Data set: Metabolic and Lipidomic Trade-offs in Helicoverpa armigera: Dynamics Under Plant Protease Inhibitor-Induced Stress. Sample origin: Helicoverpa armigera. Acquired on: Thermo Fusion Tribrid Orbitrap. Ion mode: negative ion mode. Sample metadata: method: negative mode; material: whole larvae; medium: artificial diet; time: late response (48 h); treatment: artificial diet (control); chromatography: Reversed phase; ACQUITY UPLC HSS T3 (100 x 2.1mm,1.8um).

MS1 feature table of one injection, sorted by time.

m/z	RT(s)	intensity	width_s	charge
783.3346	1059	2.6e4	20	-
1185.7429	1059	2.0e4	34	-
1021.2910	1059	1.8e4	27	-
1151.7493	1059	1.8e4	22	1
919.3092	1059	1.6e4	31	-
715.3474	1059	1.6e4	29	-
1056.2831	1059	1.3e4	14	-
647.3590	1059	1.3e4	50	-
952.8019	1061	4.3e4	31	-
982.7794	1061	2.4e4	70	1
981.7812	1061	2.4e4	50	-
1084.7604	1061	2.1e4	36	1
1118.7550	1061	2.0e4	38	-
953.3031	1061	1.7e4	31	-
1187.7460	1061	1.6e4	20	-
851.3219	1061	1.5e4	50	-
749.3405	1061	1.4e4	75	-
988.2957	1061	1.4e4	20	-
884.8144	1062	5.4e4	36	1
987.7952	1062	4.5e4	31	-
1015.7745	1062	2.3e4	54	-
817.3282	1062	2.1e4	36	-
885.3161	1062	2.1e4	22	-
377.0861	1062	1.9e4	120	-
892.8009	1062	1.4e4	24	-
1097.7650	1062	1.1e4	22	-
1021.7873	1064	3.6e4	33	1
1123.7699	1064	3.6e4	29	-
409.0970	1064	1.6e4	20	-
1055.2853	1064	1.5e4	27	-
1028.7771	1064	1.5e4	20	-
1157.2655	1064	1.5e4	24	1
1089.2779	1064	1.3e4	25	-
920.3077	1064	1.3e4	11	-
549.8910	1064	1.2e4	34	-
987.2976	1066	1.9e4	18	-
1090.2767	1066	1.7e4	15	-
1164.7526	1066	1.5e4	20	-
524.0933	1066	1.4e4	20	-
520.9341	1066	1.3e4	29	-
625.8647	1066	1.2e4	33	-
796.8333	1066	1.1e4	9	-
707.8455	1066	1.0e4	9	-
687.3673	1068	1.3e4	24	-
1022.2899	1068	1.2e4	9	2
